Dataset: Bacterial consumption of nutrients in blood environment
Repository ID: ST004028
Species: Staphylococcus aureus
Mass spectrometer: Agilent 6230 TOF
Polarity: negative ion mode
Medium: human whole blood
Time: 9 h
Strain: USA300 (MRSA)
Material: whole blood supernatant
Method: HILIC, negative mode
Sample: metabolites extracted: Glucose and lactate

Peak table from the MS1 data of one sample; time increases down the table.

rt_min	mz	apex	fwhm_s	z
3.56	239.036	1.1e4	12	-
3.56	183.028	1.0e4	26	-
3.56	309.998	8.6e3	12	-
3.56	599.095	8.0e3	17	-
3.56	259.814	7.6e3	61	-
3.56	225.030	7.1e3	8	-
3.56	382.094	7.0e3	9	-
3.56	607.125	6.8e3	12	-
3.56	717.053	6.5e3	11	-
3.56	84.006	6.0e3	79	-
3.56	190.019	5.9e3	18	-
3.58	597.099	1.0e4	12	-
3.58	202.090	9.3e3	6	-
3.58	369.113	8.1e3	10	-
3.58	362.941	7.7e3	56	-
3.58	841.053	7.4e3	16	-
3.59	178.933	1.2e4	21	-
3.59	111.859	9.9e3	17	-
3.61	137.891	2.5e4	62	-
3.61	255.030	2.2e4	14	1
3.61	230.008	1.7e4	16	-
3.61	92.927	1.6e4	81	-
3.61	282.980	1.5e4	14	-
3.61	573.494	1.3e4	67	-
3.61	311.049	1.1e4	4	-
3.61	270.911	9.9e3	10	-
3.61	551.364	8.8e3	57	-
3.61	203.043	7.2e3	14	-
3.61	198.069	6.7e3	28	-
3.61	215.873	6.6e3	56	-
3.63	984.995	1.4e4	90	-
3.63	235.092	1.2e4	26	-
3.63	176.039	1.2e4	11	-
3.63	351.057	7.2e3	31	-
3.63	148.026	6.5e3	88	-
3.64	599.522	2.3e4	59	-
3.64	301.073	1.1e4	25	-
3.64	219.052	8.5e3	18	-
3.66	116.929	3.0e4	48	-
3.66	164.007	8.8e3	54	-
3.66	699.475	7.2e3	65	-
3.66	679.392	5.9e3	47	1
3.68	130.955	2.9e4	86	-
3.68	264.940	1.1e4	9	-
3.68	254.919	8.2e3	11	-
3.69	572.499	1.3e4	68	-
3.69	204.981	1.0e4	14	-
3.69	298.087	7.7e3	22	-
3.69	317.026	6.7e3	14	-
3.69	168.990	6.0e3	10	-
3.71	178.841	1.8e4	81	-
3.71	176.840	1.5e4	94	-
3.71	267.118	8.9e3	5	-
3.71	369.120	8.2e3	12	-
3.71	181.946	6.8e3	65	-
3.73	168.835	2.9e4	48	-
3.73	235.958	2.8e4	24	-
3.73	157.977	1.4e4	51	-
3.73	626.546	1.3e4	53	1
3.73	169.833	1.2e4	81	-
3.73	138.886	7.6e3	15	-
3.73	163.964	7.0e3	59	-
3.73	402.118	5.9e3	14	-
3.74	268.901	8.8e3	54	-
3.74	600.527	7.9e3	59	-
3.74	393.169	5.8e3	11	-
3.78	255.821	9.8e3	32	-
3.78	171.831	8.9e3	82	-
3.78	383.141	8.0e3	65	-
3.78	379.153	6.2e3	37	-
3.79	167.835	9.2e3	80	-
3.79	578.382	6.0e3	50	-
3.81	154.926	2.5e4	78	-
3.81	174.830	2.1e4	52	-
3.81	94.924	1.2e4	59	-
3.81	264.937	1.2e4	11	-
3.81	240.938	1.1e4	11	-
3.81	288.934	1.1e4	6	-
3.83	238.929	1.4e4	14	-
3.83	296.893	1.4e4	54	-
3.83	164.956	1.3e4	126	-
3.83	209.025	1.0e4	21	-
3.83	103.001	9.7e3	110	-
3.83	466.259	6.2e3	40	-
3.86	570.134	1.6e4	20	1
3.86	195.933	8.3e3	74	-
3.86	236.087	6.7e3	7	-
3.88	215.919	9.2e3	60	-
3.88	390.865	8.3e3	14	-
3.89	241.940	2.8e4	40	-
3.89	317.921	2.8e4	29	-
3.89	293.907	1.7e4	19	-
3.89	173.041	1.0e4	7	-
3.89	172.048	9.4e3	47	-
3.89	309.990	8.8e3	30	-
3.91	216.924	2.5e4	100	-
3.91	301.925	2.2e4	37	-
3.91	144.033	1.8e4	84	-
3.91	372.899	1.6e4	27	-
3.91	239.036	9.9e3	19	-
